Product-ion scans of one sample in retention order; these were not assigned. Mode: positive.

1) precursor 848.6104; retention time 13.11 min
m_z:118.1256, RelativeIntensity:161
m_z:146.1215, RelativeIntensity:111
m_z:315.1921, RelativeIntensity:147
m_z:436.2991, RelativeIntensity:115
m_z:463.2733, RelativeIntensity:123
m_z:503.2448, RelativeIntensity:165
m_z:504.2459, RelativeIntensity:414
m_z:521.2654, RelativeIntensity:173
m_z:538.2627, RelativeIntensity:133
m_z:565.2402, RelativeIntensity:104
m_z:566.2518, RelativeIntensity:436
m_z:567.2936, RelativeIntensity:812
m_z:568.2998, RelativeIntensity:442
m_z:569.2762, RelativeIntensity:171
m_z:784.5800, RelativeIntensity:108
m_z:840.0493, RelativeIntensity:147
m_z:844.5477, RelativeIntensity:261
m_z:844.6042, RelativeIntensity:550
m_z:845.5875, RelativeIntensity:999
m_z:845.7169, RelativeIntensity:215
m_z:846.5977, RelativeIntensity:904
m_z:848.6079, RelativeIntensity:902

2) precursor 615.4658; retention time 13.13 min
m_z:146.1145, RelativeIntensity:80
m_z:199.1493, RelativeIntensity:58
m_z:302.2184, RelativeIntensity:50
m_z:319.1841, RelativeIntensity:42
m_z:611.5248, RelativeIntensity:45
m_z:612.4274, RelativeIntensity:57
m_z:612.4740, RelativeIntensity:73
m_z:612.5122, RelativeIntensity:142
m_z:612.6490, RelativeIntensity:43
m_z:613.3394, RelativeIntensity:75
m_z:613.4451, RelativeIntensity:447
m_z:613.5250, RelativeIntensity:143
m_z:615.4592, RelativeIntensity:999

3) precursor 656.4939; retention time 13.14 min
m_z:122.1007, RelativeIntensity:134
m_z:146.1174, RelativeIntensity:182
m_z:151.0739, RelativeIntensity:132
m_z:179.0698, RelativeIntensity:188
m_z:225.0764, RelativeIntensity:415
m_z:337.2003, RelativeIntensity:178
m_z:356.2141, RelativeIntensity:152
m_z:432.2349, RelativeIntensity:247
m_z:437.2273, RelativeIntensity:255
m_z:467.3402, RelativeIntensity:140
m_z:489.3130, RelativeIntensity:190
m_z:544.3671, RelativeIntensity:265
m_z:545.3566, RelativeIntensity:231
m_z:546.3753, RelativeIntensity:186
m_z:549.3459, RelativeIntensity:355
m_z:579.4457, RelativeIntensity:156
m_z:601.4493, RelativeIntensity:274
m_z:653.4568, RelativeIntensity:130
m_z:653.5784, RelativeIntensity:190
m_z:654.5076, RelativeIntensity:144
m_z:654.5580, RelativeIntensity:166
m_z:656.4887, RelativeIntensity:999

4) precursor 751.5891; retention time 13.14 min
m_z:146.1175, RelativeIntensity:999
m_z:228.1380, RelativeIntensity:129
m_z:246.1498, RelativeIntensity:172
m_z:274.1469, RelativeIntensity:311
m_z:292.1589, RelativeIntensity:166
m_z:302.1396, RelativeIntensity:306
m_z:320.1500, RelativeIntensity:704
m_z:342.1430, RelativeIntensity:129
m_z:407.3322, RelativeIntensity:157
m_z:432.2783, RelativeIntensity:139
m_z:472.2666, RelativeIntensity:157
m_z:500.4000, RelativeIntensity:146
m_z:501.3189, RelativeIntensity:206
m_z:532.2879, RelativeIntensity:263
m_z:584.3898, RelativeIntensity:218
m_z:644.4097, RelativeIntensity:412
m_z:696.5188, RelativeIntensity:494
m_z:709.3792, RelativeIntensity:151
m_z:747.5095, RelativeIntensity:181
m_z:748.5331, RelativeIntensity:360
m_z:748.5865, RelativeIntensity:149
m_z:749.5319, RelativeIntensity:367

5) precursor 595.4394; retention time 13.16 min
m_z:105.0706, RelativeIntensity:63
m_z:119.0870, RelativeIntensity:28
m_z:139.1198, RelativeIntensity:24
m_z:191.0729, RelativeIntensity:29
m_z:196.0858, RelativeIntensity:29
m_z:203.0767, RelativeIntensity:34
m_z:227.0705, RelativeIntensity:30
m_z:283.2645, RelativeIntensity:45
m_z:312.3321, RelativeIntensity:29
m_z:326.3066, RelativeIntensity:64
m_z:340.3636, RelativeIntensity:32
m_z:439.2821, RelativeIntensity:40
m_z:482.1945, RelativeIntensity:33
m_z:539.3028, RelativeIntensity:28
m_z:553.4141, RelativeIntensity:29
m_z:559.5609, RelativeIntensity:24
m_z:592.4596, RelativeIntensity:41
m_z:592.5514, RelativeIntensity:42
m_z:592.5949, RelativeIntensity:42
m_z:593.4215, RelativeIntensity:32
m_z:593.4877, RelativeIntensity:39
m_z:595.4367, RelativeIntensity:999

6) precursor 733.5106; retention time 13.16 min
m_z:136.1078, RelativeIntensity:73
m_z:146.1168, RelativeIntensity:237
m_z:162.1298, RelativeIntensity:68
m_z:200.1447, RelativeIntensity:81
m_z:214.1251, RelativeIntensity:116
m_z:217.0894, RelativeIntensity:63
m_z:246.1548, RelativeIntensity:111
m_z:280.0958, RelativeIntensity:66
m_z:284.1243, RelativeIntensity:70
m_z:380.3265, RelativeIntensity:55
m_z:381.1186, RelativeIntensity:82
m_z:407.2518, RelativeIntensity:60
m_z:458.2187, RelativeIntensity:67
m_z:489.3568, RelativeIntensity:66
m_z:595.4362, RelativeIntensity:68
m_z:729.5899, RelativeIntensity:78
m_z:730.7225, RelativeIntensity:61
m_z:730.9085, RelativeIntensity:85
m_z:731.5025, RelativeIntensity:86
m_z:731.5692, RelativeIntensity:105
m_z:731.6366, RelativeIntensity:65
m_z:733.5085, RelativeIntensity:999

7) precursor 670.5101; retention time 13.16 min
m_z:108.0838, RelativeIntensity:69
m_z:121.1026, RelativeIntensity:52
m_z:122.0946, RelativeIntensity:60
m_z:146.1179, RelativeIntensity:96
m_z:147.1193, RelativeIntensity:45
m_z:327.3788, RelativeIntensity:47
m_z:428.2347, RelativeIntensity:50
m_z:446.2492, RelativeIntensity:128
m_z:447.2665, RelativeIntensity:106
m_z:497.3792, RelativeIntensity:73
m_z:498.3968, RelativeIntensity:45
m_z:558.3779, RelativeIntensity:246
m_z:559.3866, RelativeIntensity:70
m_z:629.3758, RelativeIntensity:124
m_z:667.4104, RelativeIntensity:47
m_z:667.5018, RelativeIntensity:47
m_z:667.5429, RelativeIntensity:51
m_z:667.5984, RelativeIntensity:67
m_z:668.5490, RelativeIntensity:92
m_z:668.5938, RelativeIntensity:70
m_z:668.6401, RelativeIntensity:82
m_z:670.5054, RelativeIntensity:999

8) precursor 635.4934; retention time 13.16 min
m_z:133.1013, RelativeIntensity:71
m_z:146.1287, RelativeIntensity:58
m_z:188.1063, RelativeIntensity:62
m_z:280.1342, RelativeIntensity:49
m_z:304.2575, RelativeIntensity:58
m_z:353.2309, RelativeIntensity:159
m_z:467.3329, RelativeIntensity:44
m_z:535.4930, RelativeIntensity:76
m_z:577.4192, RelativeIntensity:58
m_z:579.4470, RelativeIntensity:50
m_z:593.4761, RelativeIntensity:83
m_z:595.4900, RelativeIntensity:80
m_z:614.6103, RelativeIntensity:46
m_z:617.5757, RelativeIntensity:62
m_z:632.4542, RelativeIntensity:54
m_z:632.5746, RelativeIntensity:63
m_z:633.4199, RelativeIntensity:173
m_z:633.4524, RelativeIntensity:190
m_z:633.4945, RelativeIntensity:122
m_z:633.5743, RelativeIntensity:72
m_z:633.6258, RelativeIntensity:57
m_z:635.4899, RelativeIntensity:999

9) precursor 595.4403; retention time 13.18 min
m_z:95.0889, RelativeIntensity:14
m_z:115.0383, RelativeIntensity:22
m_z:122.0983, RelativeIntensity:17
m_z:135.1152, RelativeIntensity:16
m_z:157.9198, RelativeIntensity:14
m_z:183.1763, RelativeIntensity:15
m_z:191.1835, RelativeIntensity:15
m_z:203.0684, RelativeIntensity:20
m_z:215.0708, RelativeIntensity:19
m_z:236.2368, RelativeIntensity:24
m_z:309.2400, RelativeIntensity:18
m_z:312.2937, RelativeIntensity:17
m_z:313.3222, RelativeIntensity:19
m_z:326.3045, RelativeIntensity:34
m_z:332.3034, RelativeIntensity:14
m_z:576.5648, RelativeIntensity:15
m_z:592.5498, RelativeIntensity:36
m_z:592.5724, RelativeIntensity:16
m_z:592.5874, RelativeIntensity:30
m_z:593.4707, RelativeIntensity:32
m_z:593.5758, RelativeIntensity:19
m_z:595.4331, RelativeIntensity:999

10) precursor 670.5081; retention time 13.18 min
m_z:136.1087, RelativeIntensity:40
m_z:141.0679, RelativeIntensity:26
m_z:146.1153, RelativeIntensity:41
m_z:147.1364, RelativeIntensity:26
m_z:183.1386, RelativeIntensity:66
m_z:221.0794, RelativeIntensity:43
m_z:283.2686, RelativeIntensity:39
m_z:334.1273, RelativeIntensity:49
m_z:365.2690, RelativeIntensity:27
m_z:384.3759, RelativeIntensity:20
m_z:425.3250, RelativeIntensity:24
m_z:446.2487, RelativeIntensity:135
m_z:447.2442, RelativeIntensity:31
m_z:558.3771, RelativeIntensity:175
m_z:559.3836, RelativeIntensity:109
m_z:571.4946, RelativeIntensity:31
m_z:653.4918, RelativeIntensity:31
m_z:667.5346, RelativeIntensity:29
m_z:667.5865, RelativeIntensity:24
m_z:668.4893, RelativeIntensity:37
m_z:668.5742, RelativeIntensity:37
m_z:670.5032, RelativeIntensity:999

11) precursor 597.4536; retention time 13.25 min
m_z:181.0475, RelativeIntensity:79
m_z:199.0842, RelativeIntensity:74
m_z:284.2995, RelativeIntensity:110
m_z:298.2781, RelativeIntensity:54
m_z:312.3265, RelativeIntensity:132
m_z:313.3249, RelativeIntensity:67
m_z:326.3051, RelativeIntensity:223
m_z:327.2992, RelativeIntensity:53
m_z:338.3449, RelativeIntensity:56
m_z:497.4746, RelativeIntensity:53
m_z:569.3949, RelativeIntensity:100
m_z:577.5458, RelativeIntensity:84
m_z:578.5970, RelativeIntensity:71
m_z:580.5814, RelativeIntensity:110
m_z:594.5712, RelativeIntensity:110
m_z:595.3707, RelativeIntensity:117
m_z:595.4296, RelativeIntensity:907
m_z:595.6004, RelativeIntensity:93
m_z:597.4484, RelativeIntensity:999

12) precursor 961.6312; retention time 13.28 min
m_z:234.1138, RelativeIntensity:105
m_z:303.1219, RelativeIntensity:145
m_z:331.1160, RelativeIntensity:87
m_z:349.1279, RelativeIntensity:340
m_z:350.1299, RelativeIntensity:102
m_z:367.1399, RelativeIntensity:149
m_z:370.1627, RelativeIntensity:75
m_z:406.1873, RelativeIntensity:208
m_z:407.1846, RelativeIntensity:86
m_z:669.1726, RelativeIntensity:81
m_z:726.4957, RelativeIntensity:79
m_z:786.4984, RelativeIntensity:101
m_z:789.4774, RelativeIntensity:87
m_z:790.4848, RelativeIntensity:74
m_z:845.6036, RelativeIntensity:73
m_z:898.6307, RelativeIntensity:121
m_z:899.6252, RelativeIntensity:80
m_z:901.5849, RelativeIntensity:96
m_z:957.6394, RelativeIntensity:190
m_z:958.6505, RelativeIntensity:823
m_z:959.6572, RelativeIntensity:745
m_z:961.6171, RelativeIntensity:999

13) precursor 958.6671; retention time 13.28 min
m_z:157.0159, RelativeIntensity:70
m_z:285.1105, RelativeIntensity:77
m_z:303.1280, RelativeIntensity:92
m_z:313.0977, RelativeIntensity:77
m_z:331.1092, RelativeIntensity:63
m_z:342.1755, RelativeIntensity:89
m_z:349.1261, RelativeIntensity:219
m_z:367.1371, RelativeIntensity:75
m_z:368.1467, RelativeIntensity:69
m_z:388.1690, RelativeIntensity:130
m_z:389.1746, RelativeIntensity:72
m_z:406.1858, RelativeIntensity:158
m_z:619.3205, RelativeIntensity:62
m_z:789.4830, RelativeIntensity:89
m_z:849.5029, RelativeIntensity:62
m_z:896.6191, RelativeIntensity:61
m_z:897.6002, RelativeIntensity:88
m_z:898.6309, RelativeIntensity:114
m_z:899.6584, RelativeIntensity:91
m_z:901.5970, RelativeIntensity:169
m_z:956.6378, RelativeIntensity:305
m_z:958.6528, RelativeIntensity:999

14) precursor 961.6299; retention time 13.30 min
m_z:303.1179, RelativeIntensity:118
m_z:313.1040, RelativeIntensity:70
m_z:321.1353, RelativeIntensity:165
m_z:331.1161, RelativeIntensity:170
m_z:332.1234, RelativeIntensity:68
m_z:349.1272, RelativeIntensity:216
m_z:350.1288, RelativeIntensity:93
m_z:367.1425, RelativeIntensity:99
m_z:388.1841, RelativeIntensity:68
m_z:406.1859, RelativeIntensity:86
m_z:619.3064, RelativeIntensity:66
m_z:846.5510, RelativeIntensity:58
m_z:898.6360, RelativeIntensity:129
m_z:899.6479, RelativeIntensity:94
m_z:901.6003, RelativeIntensity:103
m_z:902.6061, RelativeIntensity:94
m_z:957.6277, RelativeIntensity:185
m_z:958.5679, RelativeIntensity:71
m_z:958.6555, RelativeIntensity:603
m_z:959.6573, RelativeIntensity:576
m_z:959.7706, RelativeIntensity:70
m_z:961.6221, RelativeIntensity:999

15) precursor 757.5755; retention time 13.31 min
m_z:146.1179, RelativeIntensity:94
m_z:202.1520, RelativeIntensity:47
m_z:225.0480, RelativeIntensity:61
m_z:236.1489, RelativeIntensity:53
m_z:285.0190, RelativeIntensity:63
m_z:302.1365, RelativeIntensity:52
m_z:306.1929, RelativeIntensity:47
m_z:371.1049, RelativeIntensity:47
m_z:431.0764, RelativeIntensity:47
m_z:431.2469, RelativeIntensity:82
m_z:488.3660, RelativeIntensity:53
m_z:515.3020, RelativeIntensity:80
m_z:515.3856, RelativeIntensity:111
m_z:543.3891, RelativeIntensity:61
m_z:544.3576, RelativeIntensity:95
m_z:645.4484, RelativeIntensity:185
m_z:646.4514, RelativeIntensity:135
m_z:675.5154, RelativeIntensity:49
m_z:754.6175, RelativeIntensity:77
m_z:755.5728, RelativeIntensity:76
m_z:755.6096, RelativeIntensity:140
m_z:757.5661, RelativeIntensity:999

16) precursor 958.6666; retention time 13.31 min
m_z:259.1377, RelativeIntensity:79
m_z:303.1201, RelativeIntensity:124
m_z:321.1341, RelativeIntensity:148
m_z:331.1182, RelativeIntensity:76
m_z:342.1681, RelativeIntensity:69
m_z:349.1301, RelativeIntensity:270
m_z:350.1277, RelativeIntensity:94
m_z:360.1757, RelativeIntensity:75
m_z:367.1375, RelativeIntensity:149
m_z:388.1771, RelativeIntensity:132
m_z:406.1817, RelativeIntensity:96
m_z:619.3123, RelativeIntensity:79
m_z:846.5229, RelativeIntensity:64
m_z:896.6251, RelativeIntensity:75
m_z:898.6335, RelativeIntensity:120
m_z:899.6318, RelativeIntensity:107
m_z:901.5893, RelativeIntensity:97
m_z:902.6089, RelativeIntensity:99
m_z:903.6131, RelativeIntensity:89
m_z:954.6840, RelativeIntensity:85
m_z:956.6331, RelativeIntensity:300
m_z:958.6594, RelativeIntensity:999

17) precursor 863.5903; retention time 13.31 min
m_z:128.1062, RelativeIntensity:105
m_z:241.0838, RelativeIntensity:115
m_z:247.0920, RelativeIntensity:206
m_z:263.0924, RelativeIntensity:104
m_z:265.1069, RelativeIntensity:108
m_z:275.0958, RelativeIntensity:162
m_z:291.0919, RelativeIntensity:194
m_z:293.0998, RelativeIntensity:164
m_z:305.1015, RelativeIntensity:142
m_z:309.0973, RelativeIntensity:223
m_z:311.1123, RelativeIntensity:273
m_z:323.1161, RelativeIntensity:99
m_z:351.1033, RelativeIntensity:238
m_z:519.3018, RelativeIntensity:118
m_z:608.4708, RelativeIntensity:117
m_z:619.2964, RelativeIntensity:108
m_z:689.4059, RelativeIntensity:114
m_z:801.5475, RelativeIntensity:110
m_z:803.5768, RelativeIntensity:110
m_z:805.5685, RelativeIntensity:102
m_z:861.5654, RelativeIntensity:617
m_z:863.5820, RelativeIntensity:999

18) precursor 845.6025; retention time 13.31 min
m_z:146.1178, RelativeIntensity:191
m_z:173.1589, RelativeIntensity:75
m_z:305.1507, RelativeIntensity:71
m_z:306.2130, RelativeIntensity:65
m_z:503.2430, RelativeIntensity:228
m_z:504.2401, RelativeIntensity:75
m_z:565.2406, RelativeIntensity:189
m_z:566.2441, RelativeIntensity:114
m_z:566.2917, RelativeIntensity:154
m_z:567.2913, RelativeIntensity:337
m_z:568.2899, RelativeIntensity:99
m_z:569.2966, RelativeIntensity:134
m_z:650.4818, RelativeIntensity:70
m_z:672.4567, RelativeIntensity:94
m_z:761.6041, RelativeIntensity:134
m_z:783.5805, RelativeIntensity:180
m_z:784.5822, RelativeIntensity:69
m_z:842.5914, RelativeIntensity:85
m_z:842.7073, RelativeIntensity:72
m_z:843.5330, RelativeIntensity:235
m_z:843.6060, RelativeIntensity:999
m_z:845.5901, RelativeIntensity:821

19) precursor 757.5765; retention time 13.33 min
m_z:146.1164, RelativeIntensity:164
m_z:281.0490, RelativeIntensity:43
m_z:299.0613, RelativeIntensity:46
m_z:320.1115, RelativeIntensity:37
m_z:355.0834, RelativeIntensity:51
m_z:371.1007, RelativeIntensity:73
m_z:431.2513, RelativeIntensity:113
m_z:432.2379, RelativeIntensity:73
m_z:433.2310, RelativeIntensity:43
m_z:515.3830, RelativeIntensity:89
m_z:516.3167, RelativeIntensity:50
m_z:543.3745, RelativeIntensity:50
m_z:645.4447, RelativeIntensity:94
m_z:646.4500, RelativeIntensity:90
m_z:647.4558, RelativeIntensity:74
m_z:753.6219, RelativeIntensity:40
m_z:754.6102, RelativeIntensity:68
m_z:754.7266, RelativeIntensity:54
m_z:755.5687, RelativeIntensity:37
m_z:755.6503, RelativeIntensity:38
m_z:755.7423, RelativeIntensity:49
m_z:757.5695, RelativeIntensity:999

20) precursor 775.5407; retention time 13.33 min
m_z:146.1160, RelativeIntensity:126
m_z:177.1678, RelativeIntensity:41
m_z:267.0845, RelativeIntensity:63
m_z:401.3267, RelativeIntensity:41
m_z:639.4636, RelativeIntensity:50
m_z:663.4043, RelativeIntensity:213
m_z:664.4138, RelativeIntensity:91
m_z:665.4244, RelativeIntensity:61
m_z:666.4500, RelativeIntensity:34
m_z:674.5323, RelativeIntensity:48
m_z:715.5117, RelativeIntensity:46
m_z:718.5134, RelativeIntensity:36
m_z:720.4782, RelativeIntensity:47
m_z:755.5456, RelativeIntensity:34
m_z:771.6350, RelativeIntensity:34
m_z:772.5145, RelativeIntensity:39
m_z:772.6353, RelativeIntensity:49
m_z:772.7697, RelativeIntensity:53
m_z:773.3990, RelativeIntensity:32
m_z:773.4791, RelativeIntensity:47
m_z:773.5882, RelativeIntensity:82
m_z:775.5350, RelativeIntensity:999

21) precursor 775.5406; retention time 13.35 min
m_z:146.1161, RelativeIntensity:67
m_z:221.0798, RelativeIntensity:40
m_z:265.0655, RelativeIntensity:36
m_z:267.0834, RelativeIntensity:48
m_z:406.3246, RelativeIntensity:34
m_z:551.2822, RelativeIntensity:73
m_z:552.2958, RelativeIntensity:43
m_z:589.3395, RelativeIntensity:37
m_z:607.3398, RelativeIntensity:30
m_z:663.4114, RelativeIntensity:186
m_z:664.4114, RelativeIntensity:126
m_z:665.4249, RelativeIntensity:60
m_z:717.5327, RelativeIntensity:34
m_z:718.5527, RelativeIntensity:35
m_z:719.4661, RelativeIntensity:58
m_z:735.5978, RelativeIntensity:39
m_z:772.7608, RelativeIntensity:39
m_z:773.4301, RelativeIntensity:31
m_z:773.5458, RelativeIntensity:48
m_z:773.6118, RelativeIntensity:37
m_z:773.6786, RelativeIntensity:41
m_z:775.5344, RelativeIntensity:999

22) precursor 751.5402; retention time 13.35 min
m_z:146.1175, RelativeIntensity:106
m_z:191.1844, RelativeIntensity:41
m_z:219.0633, RelativeIntensity:75
m_z:263.0921, RelativeIntensity:48
m_z:313.2755, RelativeIntensity:50
m_z:429.2150, RelativeIntensity:40
m_z:469.2715, RelativeIntensity:52
m_z:495.3026, RelativeIntensity:63
m_z:497.3062, RelativeIntensity:137
m_z:524.3363, RelativeIntensity:78
m_z:709.4098, RelativeIntensity:71
m_z:711.3823, RelativeIntensity:65
m_z:736.5847, RelativeIntensity:39
m_z:747.5239, RelativeIntensity:123
m_z:747.6689, RelativeIntensity:51
m_z:748.5068, RelativeIntensity:64
m_z:748.5969, RelativeIntensity:57
m_z:748.6558, RelativeIntensity:94
m_z:749.5245, RelativeIntensity:67
m_z:749.6168, RelativeIntensity:52
m_z:749.6671, RelativeIntensity:91
m_z:751.5365, RelativeIntensity:999

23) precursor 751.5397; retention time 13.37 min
m_z:146.1164, RelativeIntensity:52
m_z:237.2199, RelativeIntensity:28
m_z:285.2636, RelativeIntensity:19
m_z:311.2644, RelativeIntensity:21
m_z:313.2710, RelativeIntensity:50
m_z:406.3169, RelativeIntensity:19
m_z:469.2780, RelativeIntensity:49
m_z:470.2873, RelativeIntensity:19
m_z:495.2911, RelativeIntensity:104
m_z:496.2946, RelativeIntensity:35
m_z:497.3085, RelativeIntensity:252
m_z:498.3088, RelativeIntensity:77
m_z:499.3129, RelativeIntensity:20
m_z:523.3345, RelativeIntensity:54
m_z:524.3224, RelativeIntensity:27
m_z:709.3783, RelativeIntensity:35
m_z:748.5260, RelativeIntensity:22
m_z:748.6171, RelativeIntensity:20
m_z:748.6592, RelativeIntensity:27
m_z:749.5035, RelativeIntensity:56
m_z:749.6553, RelativeIntensity:26
m_z:751.5300, RelativeIntensity:999

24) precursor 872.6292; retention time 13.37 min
m_z:213.0858, RelativeIntensity:97
m_z:277.0949, RelativeIntensity:108
m_z:305.1020, RelativeIntensity:238
m_z:318.1653, RelativeIntensity:111
m_z:323.1112, RelativeIntensity:251
m_z:324.1172, RelativeIntensity:91
m_z:381.1779, RelativeIntensity:87
m_z:559.2311, RelativeIntensity:103
m_z:593.2716, RelativeIntensity:114
m_z:700.4835, RelativeIntensity:84
m_z:702.4680, RelativeIntensity:87
m_z:756.5325, RelativeIntensity:99
m_z:760.5015, RelativeIntensity:143
m_z:763.4486, RelativeIntensity:91
m_z:811.5831, RelativeIntensity:92
m_z:812.5906, RelativeIntensity:186
m_z:813.5937, RelativeIntensity:93
m_z:815.5644, RelativeIntensity:229
m_z:816.5678, RelativeIntensity:152
m_z:868.5556, RelativeIntensity:93
m_z:870.6019, RelativeIntensity:416
m_z:872.6171, RelativeIntensity:999

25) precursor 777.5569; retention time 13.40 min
m_z:237.0810, RelativeIntensity:55
m_z:239.0882, RelativeIntensity:55
m_z:267.0873, RelativeIntensity:372
m_z:285.0949, RelativeIntensity:177
m_z:286.0996, RelativeIntensity:72
m_z:371.6700, RelativeIntensity:51
m_z:495.2933, RelativeIntensity:89
m_z:523.3238, RelativeIntensity:83
m_z:551.2791, RelativeIntensity:69
m_z:598.5066, RelativeIntensity:57
m_z:605.3942, RelativeIntensity:57
m_z:606.3933, RelativeIntensity:93
m_z:661.4474, RelativeIntensity:61
m_z:663.3998, RelativeIntensity:160
m_z:664.4064, RelativeIntensity:65
m_z:666.4271, RelativeIntensity:55
m_z:717.5330, RelativeIntensity:66
m_z:718.5172, RelativeIntensity:75
m_z:719.5346, RelativeIntensity:59
m_z:774.4277, RelativeIntensity:57
m_z:774.5605, RelativeIntensity:54
m_z:775.5287, RelativeIntensity:999

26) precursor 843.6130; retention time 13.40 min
m_z:146.1164, RelativeIntensity:250
m_z:159.1163, RelativeIntensity:155
m_z:323.1536, RelativeIntensity:119
m_z:453.2992, RelativeIntensity:128
m_z:491.2101, RelativeIntensity:187
m_z:491.3448, RelativeIntensity:130
m_z:503.2383, RelativeIntensity:787
m_z:522.2604, RelativeIntensity:119
m_z:537.0145, RelativeIntensity:209
m_z:564.2309, RelativeIntensity:271
m_z:565.2433, RelativeIntensity:671
m_z:566.2892, RelativeIntensity:500
m_z:567.2914, RelativeIntensity:999
m_z:672.4708, RelativeIntensity:177
m_z:777.5458, RelativeIntensity:236
m_z:778.5361, RelativeIntensity:171
m_z:783.5812, RelativeIntensity:215
m_z:784.5798, RelativeIntensity:174
m_z:786.5917, RelativeIntensity:119
m_z:839.5637, RelativeIntensity:157
m_z:840.7184, RelativeIntensity:258
m_z:841.6100, RelativeIntensity:125

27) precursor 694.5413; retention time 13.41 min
m_z:128.1080, RelativeIntensity:79
m_z:146.1145, RelativeIntensity:66
m_z:150.1279, RelativeIntensity:91
m_z:236.1519, RelativeIntensity:101
m_z:309.2829, RelativeIntensity:69
m_z:311.2964, RelativeIntensity:94
m_z:350.2593, RelativeIntensity:74
m_z:353.2247, RelativeIntensity:69
m_z:411.2675, RelativeIntensity:142
m_z:441.2920, RelativeIntensity:65
m_z:631.4583, RelativeIntensity:60
m_z:674.6323, RelativeIntensity:65
m_z:691.4512, RelativeIntensity:126
m_z:692.4744, RelativeIntensity:127
m_z:692.5543, RelativeIntensity:98
m_z:692.6628, RelativeIntensity:85
m_z:692.6994, RelativeIntensity:205
m_z:694.5312, RelativeIntensity:999

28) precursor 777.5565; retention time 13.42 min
m_z:193.0861, RelativeIntensity:30
m_z:221.0820, RelativeIntensity:43
m_z:223.0978, RelativeIntensity:34
m_z:243.0883, RelativeIntensity:28
m_z:265.0660, RelativeIntensity:51
m_z:267.0872, RelativeIntensity:52
m_z:285.1036, RelativeIntensity:51
m_z:495.2934, RelativeIntensity:165
m_z:496.2979, RelativeIntensity:75
m_z:523.3250, RelativeIntensity:113
m_z:525.3256, RelativeIntensity:24
m_z:551.2812, RelativeIntensity:26
m_z:553.3116, RelativeIntensity:41
m_z:663.4102, RelativeIntensity:46
m_z:664.4174, RelativeIntensity:58
m_z:665.4315, RelativeIntensity:28
m_z:717.5251, RelativeIntensity:47
m_z:718.5394, RelativeIntensity:28
m_z:719.4781, RelativeIntensity:41
m_z:774.6119, RelativeIntensity:26
m_z:775.5352, RelativeIntensity:401
m_z:777.5502, RelativeIntensity:999

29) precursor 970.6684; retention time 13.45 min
m_z:317.1465, RelativeIntensity:88
m_z:323.1185, RelativeIntensity:57
m_z:354.1682, RelativeIntensity:48
m_z:372.1848, RelativeIntensity:68
m_z:400.1749, RelativeIntensity:93
m_z:418.1837, RelativeIntensity:208
m_z:492.2576, RelativeIntensity:57
m_z:493.2633, RelativeIntensity:58
m_z:629.3379, RelativeIntensity:58
m_z:689.1824, RelativeIntensity:54
m_z:739.4980, RelativeIntensity:72
m_z:854.5637, RelativeIntensity:77
m_z:910.6332, RelativeIntensity:165
m_z:911.6448, RelativeIntensity:127
m_z:912.6492, RelativeIntensity:75
m_z:967.4813, RelativeIntensity:88
m_z:967.6789, RelativeIntensity:64
m_z:968.0701, RelativeIntensity:99
m_z:968.6442, RelativeIntensity:54
m_z:970.6655, RelativeIntensity:999

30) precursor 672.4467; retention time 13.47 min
m_z:146.1168, RelativeIntensity:58
m_z:149.0959, RelativeIntensity:72
m_z:155.1057, RelativeIntensity:100
m_z:170.1190, RelativeIntensity:58
m_z:260.2005, RelativeIntensity:123
m_z:261.2028, RelativeIntensity:57
m_z:287.1505, RelativeIntensity:68
m_z:354.2821, RelativeIntensity:63
m_z:382.2725, RelativeIntensity:172
m_z:414.3001, RelativeIntensity:332
m_z:415.3035, RelativeIntensity:112
m_z:432.3120, RelativeIntensity:96
m_z:433.3128, RelativeIntensity:56
m_z:470.3621, RelativeIntensity:135
m_z:471.3640, RelativeIntensity:68
m_z:488.3703, RelativeIntensity:52
m_z:580.3972, RelativeIntensity:336
m_z:581.4042, RelativeIntensity:190
m_z:616.3760, RelativeIntensity:105
m_z:617.3749, RelativeIntensity:82
m_z:618.3742, RelativeIntensity:58
m_z:672.4385, RelativeIntensity:999

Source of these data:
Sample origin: Cyanobacteria
Instrument: maXis
Preparation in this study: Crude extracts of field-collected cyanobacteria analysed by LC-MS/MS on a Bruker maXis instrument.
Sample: material: field-collected marine cyanobacteria crude extract; method: maXis LC-MS/MS
Data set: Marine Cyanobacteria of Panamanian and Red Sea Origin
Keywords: cyanobacteria
